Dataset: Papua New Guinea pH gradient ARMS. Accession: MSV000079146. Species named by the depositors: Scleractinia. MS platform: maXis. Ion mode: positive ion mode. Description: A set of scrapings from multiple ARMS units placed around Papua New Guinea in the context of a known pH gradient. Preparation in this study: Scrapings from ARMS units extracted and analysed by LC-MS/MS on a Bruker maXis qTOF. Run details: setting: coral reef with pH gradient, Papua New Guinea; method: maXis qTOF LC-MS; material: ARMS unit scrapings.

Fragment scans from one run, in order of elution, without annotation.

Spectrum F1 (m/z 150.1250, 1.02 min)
98.975:7 106.065:7 116.933:10 119.069:8 120.081:16 122.015:14 122.094:14 134.097:23 135.104:100 136.114:16

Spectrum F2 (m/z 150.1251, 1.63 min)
91.056:18 93.070:14 108.077:7 120.082:10 134.097:37 134.940:8 135.103:100 135.124:10 136.110:23

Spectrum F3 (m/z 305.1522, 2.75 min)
104.992:15 119.000:11 152.963:15 162.912:17 175.106:15 175.911:9 190.956:11 199.889:10 201.022:15 218.936:11 226.908:14 227.926:15 234.928:12 238.880:13 258.953:11 262.936:9 263.905:12 305.155:100

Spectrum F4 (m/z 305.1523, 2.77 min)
101.947:7 130.921:7 144.013:7 160.989:9 162.019:11 199.156:10 219.921:3 232.904:7 232.926:6 244.913:4 257.176:8 262.925:8 263.915:8 302.171:11 305.156:100

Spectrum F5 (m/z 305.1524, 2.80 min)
126.998:4 154.071:5 162.133:6 171.025:5 176.905:13 198.872:4 204.010:5 205.908:5 205.931:7 213.232:6 230.956:5 237.885:5 245.901:4 261.129:6 263.899:5 305.156:100

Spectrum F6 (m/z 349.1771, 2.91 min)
96.084:15 101.955:14 116.957:13 134.921:16 145.023:11 178.968:17 193.045:17 199.061:12 226.915:19 232.884:14 240.894:16 243.142:15 248.891:15 261.114:12 267.165:15 272.810:15 321.228:11 349.182:100

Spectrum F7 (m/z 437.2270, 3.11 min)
58.990:52 121.021:48 140.920:81 175.041:83 228.973:94 257.080:100 266.908:75 311.876:86 336.887:86 344.251:80 393.203:57 408.845:60 411.852:62 419.786:46 431.377:58 432.350:69 432.845:45 434.661:60

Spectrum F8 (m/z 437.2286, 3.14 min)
90.976:8 93.072:6 140.921:9 186.093:8 188.919:7 258.913:10 263.955:7 265.153:7 266.863:9 295.195:6 298.306:6 320.056:11 321.118:8 334.897:9 389.872:6 393.212:8 413.783:7 437.235:100

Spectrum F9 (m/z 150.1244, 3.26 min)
95.087:8 105.053:10 106.064:9 109.000:12 115.960:5 116.931:8 118.079:11 120.078:35 134.098:52 135.102:100 136.106:19 148.109:9 150.126:21

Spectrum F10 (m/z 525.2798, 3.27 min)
107.965:15 112.990:15 126.053:7 197.049:23 212.953:15 240.088:7 303.844:11 321.884:16 325.105:6 331.184:5 401.825:14 401.872:18 403.022:15 431.947:11 433.839:13 444.336:10 483.192:15 525.286:100

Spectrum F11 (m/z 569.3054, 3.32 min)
107.965:7 125.990:5 303.216:13 337.197:4 383.195:8 410.858:7 434.925:8 435.884:9 446.292:7 448.801:8 456.857:8 477.978:7 569.309:100

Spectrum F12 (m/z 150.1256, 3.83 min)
91.052:11 93.058:13 107.076:11 108.077:19 116.938:11 120.082:17 121.091:8 122.098:11 133.089:10 134.071:8 134.096:68 135.104:100 136.108:18 136.137:6 150.127:29

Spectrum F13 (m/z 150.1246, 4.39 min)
93.057:7 102.013:9 103.053:10 106.065:7 107.073:18 120.081:18 121.084:7 122.153:5 134.095:53 135.104:100 135.956:7 136.109:21 148.114:8 150.126:23

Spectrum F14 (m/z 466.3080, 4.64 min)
158.084:22 159.112:16 185.131:14 200.152:19 201.165:13 209.130:23 213.166:40 227.141:16 229.161:22 239.182:23 295.241:13 319.238:31 320.243:13 331.206:18 337.254:100 338.257:23 412.285:48 413.286:16

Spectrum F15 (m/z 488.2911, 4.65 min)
159.116:25 220.941:27 297.907:24 317.100:24 320.882:26 328.073:27 337.253:21 386.840:25 395.258:23 412.301:21 413.266:100 434.807:23 461.896:24 470.292:79 471.304:34 476.745:27 482.664:26 486.243:24

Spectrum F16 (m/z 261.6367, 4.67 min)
62.927:70 95.089:72 99.945:68 132.003:82 141.067:87 157.104:82 159.122:87 167.079:93 176.075:70 179.935:80 183.097:74 190.078:70 200.152:68 201.090:96 204.138:82 222.135:80 227.128:100 253.135:76

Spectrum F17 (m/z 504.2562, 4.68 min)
135.004:6 229.151:6 230.910:5 243.150:7 247.173:8 255.128:8 287.107:7 317.121:5 376.837:7 379.899:7 390.335:6 419.195:5 438.682:8 486.252:5 487.245:7 488.288:6 502.464:5 504.262:100

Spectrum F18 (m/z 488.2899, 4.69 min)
158.091:14 197.069:16 258.931:15 288.931:16 323.196:14 335.180:13 338.252:17 354.864:13 355.933:16 392.883:16 412.287:18 413.268:80 414.269:18 424.887:20 431.287:14 464.899:21 470.290:100 473.976:14

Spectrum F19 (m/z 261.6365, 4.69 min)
93.080:91 108.996:61 114.921:73 126.949:64 144.910:69 144.932:81 152.956:66 155.075:88 175.922:57 178.824:63 180.053:97 180.981:87 193.008:82 194.929:75 196.963:73 204.170:76 236.968:100 254.959:64

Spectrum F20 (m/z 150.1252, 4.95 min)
91.056:5 105.069:5 106.066:7 107.073:11 118.065:5 118.926:5 120.080:17 121.087:4 122.097:4 124.015:5 133.880:6 134.096:84 135.105:100 136.108:24 140.038:5 148.107:7 150.128:32

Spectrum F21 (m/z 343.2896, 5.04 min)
101.945:10 108.091:9 122.895:12 144.931:11 183.178:12 198.911:9 206.882:10 235.090:9 239.905:9 240.233:100 241.232:15 241.727:10 246.063:14 260.135:9 270.983:12 296.897:9 326.228:10 330.115:12

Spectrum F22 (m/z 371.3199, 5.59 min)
109.104:11 133.954:10 139.001:12 162.998:7 172.070:6 177.904:11 197.077:8 218.898:8 255.067:5 268.262:100 269.266:9 296.860:8 298.240:7 305.157:6 314.842:7

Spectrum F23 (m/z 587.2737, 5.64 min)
173.078:69 174.086:5 209.962:4 296.743:6 318.884:6 324.907:5 336.886:6 338.884:5 351.257:6 362.885:4 411.839:4 437.191:100 438.196:40 439.204:11 455.199:5 472.255:6 569.079:4 585.315:5

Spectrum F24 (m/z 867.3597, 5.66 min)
453.167:100 454.173:30 455.166:11 456.166:6

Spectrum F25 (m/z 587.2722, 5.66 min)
171.064:5 173.079:43 174.081:6 183.091:8 235.203:5 245.143:5 260.894:7 372.883:5 437.195:100 438.192:15 438.248:6 439.195:10 440.321:5 449.236:7 455.132:6 456.202:5 471.284:5 527.386:6

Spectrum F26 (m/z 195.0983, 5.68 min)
93.034:13 95.048:14 95.081:12 121.028:100 122.973:11 139.036:9 149.065:12 165.058:13 174.977:11

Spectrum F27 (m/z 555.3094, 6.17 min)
177.029:7 233.090:23 234.096:5 251.107:4 289.153:100 290.158:12 291.156:5 291.192:6 307.165:7

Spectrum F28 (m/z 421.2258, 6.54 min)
134.999:9 145.819:10 146.981:100 203.046:20 212.030:9 221.055:61 228.942:10 241.182:13 248.075:9 262.920:9 265.093:10 266.921:10 321.143:86 322.150:21 323.149:26 324.872:10 419.305:15 421.230:40

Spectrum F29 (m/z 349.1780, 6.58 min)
158.965:23 202.092:10 204.146:13 227.985:14 231.902:19 237.138:16 239.174:8 256.224:15 291.142:10 347.180:14 349.179:100

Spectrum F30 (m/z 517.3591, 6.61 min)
107.967:86 173.081:73 189.077:65 200.952:48 201.072:76 226.914:68 226.953:61 247.094:49 277.178:53 304.923:65 305.191:48 306.040:49 308.912:52 319.160:100 381.163:61 429.166:70 459.296:52 515.359:65

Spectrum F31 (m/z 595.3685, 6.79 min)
45.934:75 169.086:89 216.935:67 238.911:100 249.148:97 280.888:64 288.930:73 301.144:75 316.217:86 317.117:73 338.233:72 347.267:64 360.887:64 377.876:72 474.343:70 535.198:97 559.333:87 593.444:94

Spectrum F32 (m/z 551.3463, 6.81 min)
220.928:14 262.920:9 276.936:10 279.113:14 289.123:10 325.220:9 330.922:10 335.259:11 338.228:9 355.128:14 355.237:9 379.165:12 401.062:12 476.321:9 489.238:10 507.256:11 549.253:11 551.353:100

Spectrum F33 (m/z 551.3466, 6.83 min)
100.997:14 149.057:14 161.017:16 194.937:13 200.949:16 210.904:16 235.133:18 246.942:13 278.911:14 328.924:15 334.892:15 339.156:16 407.280:12 422.829:17 436.089:17 457.061:14 510.827:13 551.355:100

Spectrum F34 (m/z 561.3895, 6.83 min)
186.065:58 209.116:67 220.935:100 221.118:48 262.923:48 297.230:45 298.886:59 301.151:41 343.129:43 348.871:58 350.892:51 355.148:57 397.031:56 432.240:50 451.310:43 468.807:48 557.174:44 559.351:48

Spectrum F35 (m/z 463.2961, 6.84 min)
198.954:74 214.119:97 262.923:75 291.151:72 291.922:62 309.126:100 313.921:98 319.087:79 325.159:82 329.202:77 337.154:61 364.400:69 375.285:59 376.288:56 391.310:75 399.243:54 401.270:87 460.322:52

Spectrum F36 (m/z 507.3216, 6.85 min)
200.952:59 214.921:69 220.932:52 225.081:66 227.137:100 289.134:51 304.925:44 318.874:69 324.830:56 360.272:71 363.292:59 368.868:62 371.160:62 418.292:52 421.195:53 436.863:56 459.244:47 467.151:49

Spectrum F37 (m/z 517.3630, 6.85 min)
219.046:84 246.048:93 251.129:71 265.950:83 279.184:78 303.145:69 309.081:71 316.909:88 328.910:72 338.885:81 342.916:76 344.207:90 376.196:84 431.356:79 453.326:100 454.246:67 473.487:97 496.841:88

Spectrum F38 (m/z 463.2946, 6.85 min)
107.963:94 127.036:65 142.059:68 174.936:81 239.154:71 243.129:81 262.914:71 264.093:100 288.921:71 312.207:90 318.967:65 330.811:73 334.845:82 339.120:68 349.184:77 364.207:97 403.219:85 461.309:61

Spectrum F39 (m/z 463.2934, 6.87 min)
139.067:71 142.063:78 207.003:82 246.879:89 270.870:68 274.917:70 284.019:97 301.155:98 320.265:86 364.039:100 365.244:68 382.751:70 383.172:60 383.281:63 389.305:68 402.339:60 403.278:84 430.327:94

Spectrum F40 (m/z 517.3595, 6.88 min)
158.960:100 200.946:58 213.054:72 226.947:46 227.127:46 232.079:59 243.942:47 252.878:38 313.911:34 322.202:60 334.251:42 342.886:34 398.910:38 414.206:47 461.326:47 465.229:55 468.411:33 515.335:53

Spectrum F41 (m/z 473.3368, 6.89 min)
183.069:89 200.953:85 207.103:71 226.952:87 235.099:100 266.911:100 273.062:82 280.942:73 306.922:55 309.189:87 315.156:78 399.204:82 406.217:87 407.176:69 411.876:78 427.112:51 428.825:51 471.261:60

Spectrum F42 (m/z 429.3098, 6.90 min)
102.094:49 142.087:68 158.963:46 173.082:48 194.940:66 206.934:66 242.043:47 260.133:57 272.924:51 303.227:37 310.145:67 311.298:100 311.377:65 312.276:44 313.297:64 325.216:54 409.271:49 427.310:46

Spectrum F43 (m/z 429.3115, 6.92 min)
121.106:64 157.082:36 158.962:92 181.082:53 183.840:36 196.109:45 214.929:57 226.965:51 250.936:58 261.135:43 283.202:44 297.275:55 311.295:100 312.306:52 326.909:40 331.224:42 383.273:38 427.722:60

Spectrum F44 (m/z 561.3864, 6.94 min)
162.916:70 220.934:74 228.142:78 230.097:51 235.093:46 277.145:64 288.910:53 290.926:62 321.209:51 351.198:66 383.799:54 404.309:59 409.258:59 424.500:100 441.320:62 467.101:51 490.300:59 559.369:50

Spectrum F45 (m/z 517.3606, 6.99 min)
107.965:13 121.071:10 173.079:12 194.115:11 226.956:12 281.108:8 306.928:9 321.023:8 343.896:9 355.136:11 365.882:8 384.871:9 392.121:8 404.277:9 428.301:9 450.202:8 515.347:11 517.368:100

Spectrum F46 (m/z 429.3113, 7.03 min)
158.961:9 214.909:4 222.930:4 232.932:4 248.031:4 264.892:4 274.927:5 293.171:4 312.298:5 317.106:4 317.255:4 341.344:5 347.115:4 363.235:4 364.172:5 427.211:5 427.265:4 429.316:100

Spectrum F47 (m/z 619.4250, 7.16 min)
90.989:61 197.975:73 200.954:65 262.926:72 347.229:59 347.912:59 379.909:65 379.936:59 392.862:82 401.224:74 413.946:59 414.898:57 419.879:100 451.846:65 458.176:70 463.148:66 487.325:96 503.185:58

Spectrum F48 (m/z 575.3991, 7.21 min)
123.037:76 136.918:93 179.101:91 197.978:91 200.952:69 204.155:76 249.173:74 275.125:79 288.914:84 288.958:71 289.147:81 294.878:69 297.238:83 310.307:69 357.150:79 359.901:100 379.391:71 409.827:81

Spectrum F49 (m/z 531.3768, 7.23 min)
140.144:100 158.961:92 192.923:73 226.951:75 258.905:86 264.925:70 294.888:95 307.188:49 318.114:84 324.890:52 327.839:73 352.931:78 373.168:54 393.826:56 399.117:71 478.845:83 513.219:67 529.111:79

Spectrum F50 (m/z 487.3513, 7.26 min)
115.072:5 202.078:5 262.919:5 290.149:8 305.160:6 340.880:5 341.203:6 357.115:5 376.878:6 405.053:6 413.185:7 481.281:5 485.306:7 487.357:100

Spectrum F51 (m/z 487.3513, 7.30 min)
144.041:5 158.965:6 248.937:5 266.962:4 282.920:9 291.045:4 304.955:4 315.110:6 352.257:3 359.202:8 377.234:6 377.802:9 383.159:6 400.186:6 401.182:4 432.235:3 485.425:5 487.356:100

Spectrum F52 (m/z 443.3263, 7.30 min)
90.977:37 107.969:59 152.941:50 163.021:45 175.124:35 188.915:54 196.100:48 217.073:59 220.931:87 261.125:100 311.285:47 331.129:38 349.127:69 355.222:33 385.196:33 406.734:69 423.205:37 441.279:36

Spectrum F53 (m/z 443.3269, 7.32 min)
168.954:3 185.978:5 261.132:5 278.864:4 284.942:4 317.106:6 347.827:6 375.296:5 397.245:6 401.166:5 430.830:5 439.224:3 441.215:5 443.333:100

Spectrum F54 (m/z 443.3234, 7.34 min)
113.051:54 178.957:58 201.087:71 220.937:72 232.049:81 261.046:64 283.138:51 289.916:64 300.868:78 305.150:76 315.114:100 329.184:62 340.231:61 340.844:58 341.230:57 363.258:50 399.232:50 441.296:58

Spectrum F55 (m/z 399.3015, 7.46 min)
105.069:6 113.111:10 153.094:20 175.015:36 194.938:17 196.941:16 218.948:12 222.140:14 261.142:9 276.851:14 283.152:12 283.259:9 287.117:13 327.929:9 341.175:9 345.863:7 352.218:11 399.302:100

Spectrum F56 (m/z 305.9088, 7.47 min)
135.050:87 171.069:100 267.224:85 304.143:83

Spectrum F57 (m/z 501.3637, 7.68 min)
158.961:100 168.930:78 178.977:55 226.943:88 227.958:76 236.924:55 248.924:65 251.127:90 256.903:29 273.176:76 356.148:55 358.157:90 363.279:62 365.086:81 368.876:64 387.182:86 401.173:59 424.810:48

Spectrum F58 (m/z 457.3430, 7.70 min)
123.041:8 222.995:10 231.239:10 251.080:12 274.913:8 295.194:10 313.201:7 320.218:8 362.108:6 372.164:9 372.191:10 395.149:9 413.282:11 417.293:6 437.111:13 439.244:9 455.127:5 457.348:100

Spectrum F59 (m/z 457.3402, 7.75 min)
146.944:95 163.937:73 175.078:98 290.927:35 295.185:100 313.206:51 325.271:33 331.216:100 332.210:93 353.212:93 401.916:35 404.130:55 417.168:89

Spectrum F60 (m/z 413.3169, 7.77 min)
135.052:87 177.907:78 194.933:99 209.082:52 217.094:29 235.857:65 250.914:26 266.895:78 281.233:100 313.235:90 329.357:35 352.195:23 388.261:51

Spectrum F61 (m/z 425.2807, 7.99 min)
171.011:11 195.997:11 200.912:7 204.960:11 220.927:9 230.913:11 240.927:7 253.062:11 281.176:11 301.140:14 323.259:9 407.200:9 420.214:4 421.442:7 425.285:100

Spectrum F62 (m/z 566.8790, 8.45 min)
90.974:22 158.964:25 226.953:100 227.011:13 227.041:6 236.932:9 262.924:11 301.001:18 306.206:11 362.917:11 366.886:13 385.054:16 397.692:19 431.185:9 451.202:10 481.228:7 551.423:12 564.440:13

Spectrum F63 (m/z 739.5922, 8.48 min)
107.965:13 158.967:31 200.954:17 226.949:13 242.939:15 243.938:15 246.948:19 265.959:15 310.913:13 362.936:19 379.933:15 381.299:100 382.303:50 383.304:12 398.897:13 407.296:16 498.901:13 576.860:14

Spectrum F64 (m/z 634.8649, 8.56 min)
158.961:13 226.956:100 247.175:11 278.139:11 279.089:10 279.119:14 280.897:13 289.146:13 291.197:10 305.132:10 334.214:11 365.171:12 385.237:18 430.929:13 478.879:13 500.858:10 501.121:10 536.848:12

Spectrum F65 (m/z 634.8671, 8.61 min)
158.965:12 217.922:11 226.952:100 290.161:14 294.951:15 353.901:13 360.015:12 360.964:16 362.918:13 363.877:10 372.919:14 428.876:16 509.278:14 515.170:11 519.915:12 575.405:15 615.484:10 632.452:13

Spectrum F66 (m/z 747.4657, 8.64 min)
200.954:30 201.965:9 206.153:8 226.956:9 267.079:10 270.974:9 291.782:9 336.928:33 384.247:10 385.236:100 386.239:35 387.131:10 387.240:13 388.260:10 404.933:11 404.986:10 415.311:9 544.013:11

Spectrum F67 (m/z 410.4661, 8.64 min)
186.225:8 242.089:6 259.122:8 280.211:8 327.088:7 410.470:100

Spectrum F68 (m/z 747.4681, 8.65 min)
200.954:7 226.951:20 242.939:7 275.901:7 336.927:12 362.932:7 367.012:7 385.236:100 386.239:40 387.241:13 409.147:7 447.905:7 451.188:6 472.911:8 527.876:9 540.887:7 611.249:7 642.414:7

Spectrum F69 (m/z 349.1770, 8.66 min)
109.100:18 140.913:14 200.944:16 347.249:16 349.182:100

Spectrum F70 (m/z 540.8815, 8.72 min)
149.096:13 158.973:10 197.969:12 200.951:100 201.968:9 203.027:9 226.948:11 226.980:11 234.910:10 250.226:9 331.085:9 382.898:9 402.874:11 507.292:14 516.337:9 538.605:8 538.638:10 539.274:9

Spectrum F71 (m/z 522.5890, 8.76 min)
106.967:19 158.964:16 184.897:16 197.975:14 200.955:15 211.109:17 226.953:17 246.035:14 252.872:38 270.307:19 362.924:18 386.252:17 417.384:15 445.259:15 448.288:11 461.412:12 462.357:13 522.594:100

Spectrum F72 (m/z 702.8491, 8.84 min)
109.099:13 162.941:12 200.959:15 220.942:15 225.802:12 226.948:100 362.924:47 363.931:12 423.212:14 430.915:39 431.820:12 498.901:14 500.834:13 506.909:12 565.101:13 624.841:12 640.927:13 665.320:11

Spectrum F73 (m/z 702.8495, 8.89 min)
158.963:20 195.893:7 208.942:8 226.951:100 288.915:10 289.166:7 309.251:8 360.911:10 362.921:27 363.938:9 385.233:9 395.156:8 430.919:20 437.371:7 482.918:10 560.827:10 599.834:9 673.987:8

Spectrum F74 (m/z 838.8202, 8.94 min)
226.950:100 228.952:16 294.932:30 295.938:16 362.927:96 363.935:17 364.948:14 397.226:15 430.914:94 432.918:20 498.910:28 499.924:15 563.837:14 566.873:17 575.198:17 634.875:14 650.861:17 702.878:15
